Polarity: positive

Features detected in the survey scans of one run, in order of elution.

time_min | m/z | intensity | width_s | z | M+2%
5.20 | 289.104 | 4.2e3 | 3 | - | -
5.21 | 603.533 | 3.3e3 | 59 | - | -
5.21 | 273.951 | 3.2e3 | 3 | - | -
5.22 | 228.267 | 6.3e3 | 3 | - | -
5.22 | 344.281 | 3.4e3 | 2 | - | -
5.23 | 372.241 | 3.9e3 | 3 | 1 | -
5.23 | 219.899 | 3.1e3 | 4 | - | -
5.25 | 255.945 | 1.3e4 | 58 | - | -
5.26 | 185.117 | 6.3e3 | 2 | - | -
5.26 | 236.999 | 4.7e3 | 11 | - | -
5.26 | 282.903 | 3.4e3 | 10 | - | -
5.27 | 160.986 | 6.5e3 | 47 | - | -
5.27 | 238.216 | 6.9e3 | 3 | - | -
5.28 | 282.907 | 3.6e3 | 10 | - | -
5.28 | 839.260 | 3.3e3 | 3 | - | -
5.28 | 257.979 | 3.2e3 | 6 | - | -
5.29 | 82.014 | 6.2e3 | 130 | - | -
5.29 | 177.948 | 3.2e3 | 3 | - | -
5.31 | 239.966 | 8.0e3 | 3 | - | -
5.32 | 219.896 | 3.2e3 | 4 | - | -
5.32 | 280.263 | 1.1e4 | 2 | 1 | -
5.32 | 174.127 | 1.0e4 | 3 | 1 | -
5.34 | 324.236 | 6.9e3 | 3 | 1 | -
5.34 | 209.190 | 3.8e3 | 5 | - | -
5.35 | 168.029 | 4.8e3 | 2 | - | -
5.35 | 126.994 | 4.5e3 | 2 | - | -
5.36 | 185.114 | 6.8e3 | 61 | - | -
5.36 | 229.142 | 3.1e3 | 3 | - | -
5.38 | 760.583 | 6.3e3 | 17 | - | -
5.38 | 239.966 | 7.5e3 | 4 | - | -
5.39 | 257.979 | 3.1e3 | 5 | - | -
5.39 | 257.975 | 3.1e3 | 3 | - | -
5.39 | 177.951 | 3.1e3 | 8 | - | -
5.41 | 437.193 | 2.2e4 | 3 | 1 | -
5.41 | 415.211 | 7.8e3 | 3 | 1 | -
5.41 | 453.168 | 6.8e3 | 3 | 1 | -
5.42 | 460.266 | 1.8e4 | 2 | - | -
5.42 | 123.040 | 1.3e4 | 269 | - | -
5.42 | 514.317 | 3.4e3 | 3 | 1 | -
5.43 | 236.999 | 4.7e3 | 14 | - | -
5.44 | 346.197 | 2.4e4 | 3 | 1 | -
5.45 | 459.465 | 2.1e4 | 2 | - | -
5.45 | 238.112 | 2.1e4 | 3 | 2 | -
5.45 | 159.075 | 5.4e3 | 2 | - | -
5.45 | 307.127 | 5.1e3 | 2 | - | -
5.45 | 293.206 | 5.1e3 | 2 | - | -
5.45 | 627.534 | 4.3e3 | 35 | - | -
5.45 | 482.318 | 4.2e3 | 3 | - | -
5.45 | 230.122 | 3.7e3 | 2 | - | -
5.45 | 325.138 | 5.3e3 | 3 | - | -
5.46 | 238.109 | 2.0e4 | 4 | 2 | -
5.47 | 288.200 | 1.5e4 | 3 | - | -
5.47 | 466.283 | 9.8e3 | 3 | 1 | -
5.48 | 395.325 | 4.2e3 | 3 | - | -
5.48 | 256.954 | 3.5e3 | 123 | - | -
5.49 | 239.966 | 7.8e3 | 3 | - | -
5.49 | 337.234 | 5.7e3 | 5 | - | -
5.50 | 293.208 | 7.7e3 | 3 | 1 | -
5.50 | 468.304 | 7.8e3 | 2 | 1 | -
5.51 | 457.229 | 7.5e3 | 3 | - | -
5.51 | 88.953 | 2.0e4 | 2 | - | -
5.51 | 318.878 | 1.2e4 | 1 | - | -
5.51 | 101.950 | 1.0e4 | 72 | - | -
5.51 | 188.918 | 9.9e3 | 1 | - | -
5.51 | 231.907 | 7.1e3 | 32 | - | -
5.51 | 280.094 | 4.0e3 | 2 | - | -
5.51 | 273.954 | 3.8e3 | 5 | - | -
5.52 | 167.012 | 1.7e4 | 116 | - | -
5.52 | 539.208 | 1.5e4 | 2 | 1 | -
5.52 | 272.933 | 8.3e3 | 30 | - | -
5.53 | 258.281 | 6.0e3 | 3 | 1 | -
5.53 | 301.077 | 3.2e3 | 8 | - | -
5.54 | 318.297 | 1.4e4 | 4 | 1 | -
5.54 | 627.532 | 4.3e3 | 13 | - | -
5.54 | 125.083 | 3.1e3 | 16 | - | -
5.54 | 318.301 | 1.3e4 | 4 | 1 | -
5.54 | 282.903 | 3.7e3 | 16 | - | -
5.55 | 272.200 | 4.0e3 | 3 | - | -
5.55 | 459.378 | 7.3e3 | 3 | 1 | -
5.57 | 239.966 | 8.0e3 | 23 | - | -
5.59 | 455.382 | 1.1e4 | 2 | 1 | -
5.59 | 508.242 | 5.5e3 | 2 | 1 | -
5.60 | 126.990 | 4.6e3 | 34 | - | -
5.60 | 426.262 | 3.4e3 | 3 | 1 | -
5.61 | 346.309 | 4.1e3 | 3 | - | -
5.61 | 382.317 | 1.8e4 | 3 | 1 | -
5.61 | 175.132 | 8.2e3 | 3 | - | -
5.61 | 375.212 | 3.4e3 | 3 | - | -
5.61 | 103.075 | 3.3e3 | 3 | - | -
5.62 | 253.633 | 2.1e4 | 2 | 2 | -
5.62 | 369.350 | 1.4e4 | 25 | - | -
5.62 | 552.262 | 5.2e3 | 2 | - | -
5.62 | 149.060 | 4.1e3 | 2 | - | -
5.62 | 321.133 | 3.8e3 | 3 | 1 | -
5.63 | 104.106 | 2.1e4 | 3 | 1 | -
5.63 | 490.287 | 7.5e3 | 3 | 1 | -
5.63 | 254.131 | 4.7e3 | 3 | - | -
5.63 | 295.606 | 4.1e3 | 3 | - | -
5.63 | 282.907 | 3.7e3 | 3 | - | -
5.64 | 303.191 | 3.3e3 | 3 | - | -
5.64 | 319.159 | 4.4e3 | 3 | - | -
5.64 | 245.189 | 3.6e3 | 3 | - | -
5.64 | 761.589 | 3.2e3 | 8 | - | -
5.65 | 126.994 | 4.3e3 | 6 | - | -
5.66 | 301.077 | 3.6e3 | 3 | - | -
5.66 | 229.142 | 3.6e3 | 3 | - | -
5.66 | 278.638 | 3.5e3 | 3 | - | -
5.67 | 518.322 | 1.1e4 | 3 | 1 | -
5.67 | 350.255 | 5.6e3 | 5 | - | -
5.67 | 73.532 | 4.3e3 | 117 | - | -
5.67 | 147.035 | 3.7e3 | 41 | - | -
5.68 | 384.294 | 4.0e3 | 3 | - | -
5.68 | 389.249 | 3.4e3 | 3 | - | -
5.68 | 446.312 | 3.4e3 | 3 | - | -
5.69 | 228.270 | 1.8e4 | 3 | - | -
5.69 | 494.326 | 1.5e4 | 3 | - | -
5.69 | 266.638 | 4.7e3 | 3 | 2 | -
5.69 | 176.554 | 3.2e3 | 40 | - | -
5.70 | 450.290 | 6.5e3 | 3 | 1 | -
5.70 | 229.139 | 3.3e3 | 5 | - | -
5.70 | 241.175 | 3.4e3 | 3 | - | -
5.71 | 255.945 | 1.1e4 | 12 | - | -
5.72 | 300.289 | 1.2e4 | 3 | 1 | -
5.72 | 322.270 | 5.2e3 | 3 | 1 | -
5.74 | 441.210 | 3.6e3 | 3 | - | -
5.74 | 229.139 | 3.3e3 | 6 | - | -
5.74 | 149.059 | 4.1e3 | 2 | - | -
5.75 | 625.242 | 3.7e3 | 3 | 1 | -
5.75 | 416.336 | 4.7e3 | 3 | 1 | -
5.75 | 301.073 | 3.6e3 | 6 | - | -
5.77 | 399.769 | 3.4e3 | 72 | - | -
5.77 | 790.557 | 3.1e3 | 10 | - | -
5.77 | 452.277 | 1.6e4 | 3 | 1 | -
5.77 | 374.318 | 1.1e4 | 2 | 1 | -
5.78 | 242.282 | 6.7e3 | 3 | - | -
5.79 | 761.584 | 3.3e3 | 6 | - | -
5.80 | 516.308 | 1.7e4 | 3 | 1 | -
5.80 | 275.644 | 3.8e3 | 2 | - | -
5.80 | 578.276 | 9.7e3 | 3 | 1 | 9
5.80 | 308.615 | 6.2e3 | 3 | 2 | -
5.80 | 494.554 | 5.2e3 | 2 | - | -
5.80 | 627.535 | 4.5e3 | 8 | - | -
5.80 | 258.650 | 4.5e3 | 3 | 2 | -
5.80 | 300.629 | 3.3e3 | 2 | - | -
5.80 | 398.316 | 3.2e3 | 3 | - | -
5.80 | 595.268 | 3.2e3 | 3 | 1 | -
5.81 | 372.309 | 1.5e4 | 2 | 1 | -
5.82 | 258.278 | 1.5e4 | 3 | 1 | -
5.82 | 304.299 | 1.9e4 | 2 | 1 | -
5.82 | 502.292 | 1.1e4 | 4 | 1 | 12
5.82 | 361.272 | 3.7e3 | 9 | - | -
5.83 | 255.193 | 1.7e4 | 3 | - | -
5.83 | 482.325 | 9.4e3 | 3 | 1 | -
5.84 | 277.236 | 4.7e3 | 3 | - | -
5.84 | 236.999 | 4.3e3 | 19 | - | -
5.84 | 322.294 | 3.4e3 | 2 | 1 | -
5.84 | 217.104 | 3.2e3 | 3 | - | -
5.85 | 256.299 | 5.6e3 | 3 | 1 | -
5.86 | 511.157 | 1.6e4 | 3 | 1 | -
5.86 | 321.262 | 1.4e4 | 3 | - | -
5.86 | 527.131 | 1.0e4 | 3 | 1 | 10
5.86 | 61.008 | 7.5e3 | 118 | - | -
5.86 | 450.290 | 3.3e3 | 3 | 1 | -
5.86 | 354.282 | 3.2e3 | 2 | - | -
5.87 | 302.305 | 1.6e4 | 3 | 1 | -
5.87 | 229.142 | 3.4e3 | 2 | - | -
5.88 | 337.273 | 4.2e3 | 3 | - | -
5.88 | 415.352 | 1.3e4 | 3 | 1 | -
5.88 | 478.291 | 8.7e3 | 3 | 1 | -
5.89 | 267.139 | 6.8e3 | 6 | - | -
5.89 | 165.988 | 3.2e3 | 35 | - | -
5.91 | 542.319 | 1.2e4 | 2 | 1 | -
5.91 | 604.289 | 5.9e3 | 2 | 1 | -
5.91 | 627.532 | 4.1e3 | 23 | - | -
5.91 | 125.085 | 3.9e3 | 14 | - | -
5.91 | 282.903 | 3.7e3 | 15 | - | -
5.91 | 603.533 | 3.7e3 | 46 | - | -
5.91 | 240.099 | 3.3e3 | 3 | - | -
5.91 | 321.625 | 4.4e3 | 2 | 2 | -
5.92 | 544.338 | 1.2e4 | 3 | 1 | -
5.93 | 255.945 | 1.0e4 | 4 | - | -
5.93 | 291.196 | 7.4e3 | 3 | - | -
5.93 | 440.276 | 4.0e3 | 2 | - | -
5.95 | 370.354 | 5.3e3 | 41 | - | -
5.96 | 260.641 | 2.1e4 | 3 | - | -
5.96 | 504.308 | 8.1e3 | 3 | 1 | -
5.96 | 566.277 | 4.9e3 | 3 | 1 | -
5.96 | 302.616 | 3.4e3 | 2 | 2 | -
5.96 | 81.521 | 2.2e4 | 108 | - | -
5.96 | 269.647 | 3.9e3 | 3 | - | -
5.97 | 526.293 | 9.4e3 | 3 | 1 | -
5.97 | 231.910 | 4.5e3 | 3 | - | -
5.98 | 398.327 | 8.6e3 | 3 | 1 | -
5.98 | 569.337 | 7.6e3 | 4 | 1 | -
5.98 | 125.083 | 3.8e3 | 9 | - | -
5.99 | 303.648 | 8.0e3 | 3 | 2 | -
5.99 | 302.214 | 4.6e3 | 3 | - | -
5.99 | 473.197 | 1.3e4 | 3 | 1 | -
5.99 | 258.623 | 9.8e3 | 2 | 2 | -
5.99 | 500.273 | 9.2e3 | 3 | 1 | -
